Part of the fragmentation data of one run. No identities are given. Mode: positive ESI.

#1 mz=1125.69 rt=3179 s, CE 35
**above 25% of base peak** 1067.61,1107.72
**5-25%** 996.61,1066.73
**below 5%** 1039.69,1065.92,1107.00

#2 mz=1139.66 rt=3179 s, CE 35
**above 25% of base peak** 1081.58,1121.58
**below 5%** 1010.53,1053.61,1111.59

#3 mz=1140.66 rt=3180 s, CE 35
**above 25% of base peak** 1082.47,1122.54
**below 5%** 1011.43,1054.43

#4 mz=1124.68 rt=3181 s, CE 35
**above 25% of base peak** 1066.64,1106.58
**5-25%** 995.57,1065.95
**below 5%** 1038.63,1096.72

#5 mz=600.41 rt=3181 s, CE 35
**above 25% of base peak** 221.20,222.16,419.25,420.39,508.27,582.43
**5-25%** 251.08,392.37,432.33,544.27

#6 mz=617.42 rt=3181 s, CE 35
**above 25% of base peak** 599.42
**5-25%** 299.24,338.21,352.52,391.35,405.12,431.16,525.29,581.46,608.69

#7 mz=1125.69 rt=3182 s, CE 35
**above 25% of base peak** 1067.67,1107.58
**5-25%** 996.56,1066.78
**below 5%** 1039.61,1097.71

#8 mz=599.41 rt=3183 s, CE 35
**above 25% of base peak** 221.26,299.23,391.27,419.36,431.27,507.36,581.44
**5-25%** 207.33,387.19,543.35

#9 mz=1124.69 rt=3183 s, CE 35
**above 25% of base peak** 1066.61,1106.66
**5-25%** 995.58,1065.73,1105.90
**below 5%** 1038.64,1096.60

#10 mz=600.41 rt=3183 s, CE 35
**above 25% of base peak** 221.14,222.10,419.31,420.41,508.30,581.31,582.33
**5-25%** 391.22,392.32,544.41

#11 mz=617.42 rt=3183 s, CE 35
**above 25% of base peak** 525.38,598.72,599.40
**5-25%** 191.01,221.30,372.52,391.47,431.21,467.32,537.47

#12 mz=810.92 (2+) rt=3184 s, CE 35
**above 25% of base peak** 680.03,736.57
**5-25%** 666.06,722.63,737.50,788.07,793.02,1164.51,1165.50,1221.60

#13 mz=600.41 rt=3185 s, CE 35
**above 25% of base peak** 221.14,222.16,420.35,508.30,544.32,581.53,582.43
**5-25%** 209.25,419.23,432.31

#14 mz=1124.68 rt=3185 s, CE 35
**above 25% of base peak** 1066.55
**5-25%** 995.64,1106.62
**below 5%** 1096.64

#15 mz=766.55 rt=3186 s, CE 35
**above 25% of base peak** 309.33,569.32,587.28
**5-25%** 444.66,513.35,525.22,579.20,593.27,683.63,739.20

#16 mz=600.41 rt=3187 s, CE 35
**above 25% of base peak** 221.12,222.20,391.33,420.40,432.38,507.22,508.37,582.34
**5-25%** 299.05,419.39

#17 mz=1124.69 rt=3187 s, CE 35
**above 25% of base peak** 1066.04,1066.66,1106.59
**5-25%** 995.66,1038.57
**below 5%** 994.98,1096.56

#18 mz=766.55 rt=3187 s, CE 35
**above 25% of base peak** 587.50
**5-25%** 335.41,371.35,394.51,489.20,553.37,569.32,722.82,731.42,747.98

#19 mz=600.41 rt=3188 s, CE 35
**above 25% of base peak** 221.11,222.17,419.17,420.33,432.32,507.32,508.34,544.35,581.30,582.30

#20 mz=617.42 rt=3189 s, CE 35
**above 25% of base peak** 524.23,598.30,599.40
**5-25%** 221.22,299.26,431.26,525.34,558.59,559.45,581.44

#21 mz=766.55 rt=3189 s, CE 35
**above 25% of base peak** 587.35
**5-25%** 335.37,541.14,569.43,731.43
**below 5%** 308.76,519.12,523.07,525.15,735.32

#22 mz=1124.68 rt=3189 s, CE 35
**above 25% of base peak** 1065.78,1066.61,1106.67
**5-25%** 995.56,1096.62,1105.81
**below 5%** 1038.63

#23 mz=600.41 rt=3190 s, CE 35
**above 25% of base peak** 221.16,391.31,419.33,420.41,507.23,508.33,581.33,582.30
**5-25%** 392.30,431.30

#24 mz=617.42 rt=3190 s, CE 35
**above 25% of base peak** 524.25,598.50,599.39
**5-25%** 221.20,286.16,287.20,431.04,523.38,525.32,559.36

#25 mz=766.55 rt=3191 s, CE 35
**above 25% of base peak** 587.28
**5-25%** 317.31,335.48,379.45,487.57,517.45,635.46,731.13,749.44,757.51

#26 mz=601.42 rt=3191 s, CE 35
**above 25% of base peak** 221.04,222.30,509.47,583.44
**5-25%** 300.19,393.21,421.39,433.30,508.24,545.42

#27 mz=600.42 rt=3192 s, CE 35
**above 25% of base peak** 221.13,222.11,507.31,508.34,581.31,582.38
**5-25%** 391.32,392.17,420.34,432.23

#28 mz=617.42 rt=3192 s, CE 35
**above 25% of base peak** 524.25,598.30,599.38
**5-25%** 221.16,286.22,287.34,431.19,523.26,525.32,581.47

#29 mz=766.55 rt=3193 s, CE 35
**above 25% of base peak** 587.57
**5-25%** 335.28,569.36,586.89,731.21
**below 5%** 525.15,553.12,627.20,751.70

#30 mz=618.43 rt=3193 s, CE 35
**above 25% of base peak** 600.46
**5-25%** 221.15,286.38,300.31,319.36,392.45,430.81,560.45,582.28,599.68

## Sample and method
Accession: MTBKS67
